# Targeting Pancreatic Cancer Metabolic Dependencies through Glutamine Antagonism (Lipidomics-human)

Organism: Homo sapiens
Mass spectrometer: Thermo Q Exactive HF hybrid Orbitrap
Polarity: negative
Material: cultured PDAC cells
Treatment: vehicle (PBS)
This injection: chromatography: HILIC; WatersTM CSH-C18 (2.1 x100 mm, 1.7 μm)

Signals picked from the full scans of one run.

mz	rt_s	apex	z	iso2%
121.522	369	2.1e4	-	-
169.097	371	5.7e4	-	-
79.956	371	3.7e4	-	-
122.035	371	3.0e4	-	-
218.160	371	2.2e4	-	-
134.971	371	1.8e4	-	-
177.078	371	1.8e4	-	-
106.020	375	3.2e4	-	-
222.914	376	6.5e4	-	-
157.123	376	3.1e4	-	-
206.046	376	2.1e4	-	-
77.771	376	1.8e4	-	-
162.959	377	9.0e4	-	-
172.917	377	2.0e4	-	-
114.935	379	6.7e4	-	-
94.963	380	6.1e4	-	-
94.996	380	3.7e4	-	-
181.005	382	3.3e4	-	-
121.478	382	2.4e4	-	-
121.523	382	2.4e4	-	-
181.093	383	4.3e4	-	-
77.772	383	1.9e4	-	-
94.996	384	6.1e4	-	-
262.907	384	3.2e4	-	-
91.037	384	1.8e4	-	-
355.015	386	2.2e4	-	-
163.039	387	3.6e4	-	-
118.040	387	2.6e4	-	-
166.017	389	5.8e4	-	-
135.044	389	5.5e4	-	-
102.055	389	2.2e4	-	-
203.032	389	2.1e4	-	-
181.094	390	4.2e4	-	-
172.998	390	1.9e4	-	-
401.077	391	9.3e4	1	-
194.905	391	5.1e4	-	-
191.075	391	2.3e4	-	-
121.479	391	2.1e4	-	-
121.524	391	2.0e4	-	-
173.957	393	4.7e4	1	-
186.078	393	2.0e4	-	-
91.006	393	1.8e4	-	-
94.963	394	6.3e4	-	-
174.954	394	2.6e4	-	-
172.061	394	2.2e4	-	-
76.957	394	1.8e4	-	-
298.105	396	3.0e4	-	-
425.118	396	2.2e4	-	-
77.749	396	2.0e4	-	-
121.523	397	2.1e4	-	-
107.933	398	4.6e4	-	-
265.043	398	2.8e4	-	-
121.520	398	2.1e4	-	-
171.066	398	1.9e4	-	-
279.038	400	6.3e4	-	-
125.899	400	4.6e4	-	-
106.020	400	3.6e4	-	-
121.479	400	2.1e4	-	-
107.015	400	1.8e4	-	-
173.095	402	2.2e4	-	-
121.523	402	2.2e4	-	-
77.772	402	1.8e4	-	-
132.867	403	1.0e5	-	-
134.864	403	7.2e4	-	-
163.062	403	3.4e4	-	-
136.862	403	2.0e4	-	-
68.995	403	1.7e4	-	-
74.024	404	1.8e4	-	-
145.051	406	5.2e4	-	-
133.051	406	3.0e4	-	-
120.056	406	2.2e4	-	-
186.077	406	2.2e4	-	-
171.067	406	2.2e4	-	-
130.040	406	1.8e4	-	-
121.480	407	3.0e4	-	-
106.060	407	2.9e4	-	-
77.773	407	2.4e4	-	-
167.057	407	2.0e4	-	-
328.044	407	2.0e4	-	-
121.502	407	2.0e4	-	-
114.935	408	6.5e4	-	-
418.167	408	3.2e4	-	-
346.550	408	2.6e4	2	-
310.027	408	2.3e4	-	-
120.044	410	4.6e4	-	-
157.123	410	2.9e4	-	-
174.056	411	5.5e4	-	-
121.523	411	5.0e4	-	-
74.024	411	3.2e4	-	-
204.063	412	4.8e4	-	-
249.048	412	3.6e4	-	-
77.750	412	2.9e4	-	-
238.039	412	2.5e4	-	-
94.991	412	1.8e4	-	-
348.063	414	5.2e4	-	-
116.034	414	3.6e4	-	-
77.773	414	3.1e4	-	-
76.981	414	2.1e4	-	-
77.783	414	2.1e4	-	-
243.995	414	2.0e4	-	-
111.007	414	1.9e4	-	-
170.996	415	5.1e4	-	-
121.479	415	4.7e4	-	-
156.074	415	4.4e4	-	-
77.750	415	3.2e4	-	-
121.501	415	3.0e4	-	-
77.738	415	2.7e4	-	-
174.139	416	5.7e4	-	-
121.525	416	4.4e4	-	-
98.023	416	3.9e4	-	-
146.965	416	3.2e4	-	-
121.547	416	2.4e4	-	-
77.785	416	1.8e4	-	-
360.070	417	5.1e4	-	-
77.772	417	3.5e4	-	-
134.864	417	2.4e4	-	-
90.042	417	1.8e4	-	-
361.159	419	8.2e4	-	-
87.008	419	5.9e4	-	-
77.751	419	3.5e4	-	-
185.081	419	1.8e4	-	-
94.963	420	8.1e4	-	-
77.772	420	4.4e4	-	-
486.004	420	3.2e4	-	-
77.739	420	2.7e4	-	-
188.044	420	2.0e4	-	-
186.045	421	8.7e4	-	-
269.978	421	4.3e4	-	-
192.997	421	3.1e4	-	-
121.457	421	2.8e4	-	-
121.545	421	2.7e4	-	-
686.139	421	2.5e4	-	-
102.055	421	2.3e4	-	-
233.155	421	2.1e4	-	-
288.985	422	7.6e4	-	-
221.011	422	7.1e4	-	-
192.998	422	3.2e4	-	-
71.013	422	2.8e4	-	-
342.566	422	2.6e4	-	-
77.784	422	2.5e4	-	-
208.933	422	1.9e4	-	-
121.480	423	4.7e4	-	-
77.750	423	3.8e4	-	-
77.773	423	3.4e4	-	-
121.502	423	3.3e4	-	-
121.546	423	2.4e4	-	-
94.963	425	9.0e4	-	-
174.953	425	4.0e4	-	-
172.916	425	3.2e4	-	-
77.784	425	2.9e4	-	-
76.957	425	2.5e4	-	-
80.011	425	1.9e4	-	-
94.996	426	8.4e4	-	-
226.082	426	6.5e4	1	-
170.996	426	5.1e4	-	-
91.039	426	3.7e4	-	-
77.749	426	3.5e4	-	-
77.738	426	2.4e4	-	-
165.075	427	4.5e4	-	-
174.954	427	3.8e4	-	-
135.970	427	2.4e4	-	-
194.905	429	5.0e4	-	-
77.771	429	3.1e4	-	-
161.045	429	2.7e4	-	-
161.044	429	2.0e4	-	-
196.935	429	1.8e4	-	-
188.938	430	4.8e4	-	-
122.966	430	3.8e4	-	-
121.500	430	2.2e4	-	-
203.834	430	2.0e4	-	-
77.737	430	2.0e4	-	-
155.945	430	2.0e4	-	-
94.996	431	7.7e4	-	-
173.957	431	6.2e4	-	-
162.959	431	6.0e4	-	-
121.479	432	8.9e4	-	-
132.866	432	7.2e4	-	-
77.772	432	6.7e4	-	-
222.914	432	6.7e4	-	-
121.523	432	6.0e4	-	-
228.931	432	5.9e4	-	-
169.097	432	5.4e4	-	-
258.920	432	5.4e4	-	-
77.738	432	4.6e4	-	-
194.939	432	4.2e4	-	-
292.890	432	4.1e4	-	-
121.051	432	3.9e4	-	-
336.897	432	3.6e4	-	-
126.904	432	3.6e4	-	-
77.750	432	3.3e4	-	-
262.906	432	3.3e4	-	-
155.946	432	2.7e4	-	-
150.937	432	2.7e4	-	-
167.056	432	2.6e4	-	-
123.055	432	2.4e4	-	-
82.029	432	2.3e4	-	-
76.981	432	2.3e4	-	-
133.051	432	2.3e4	-	-
94.991	432	2.3e4	-	-
485.824	432	2.2e4	-	-
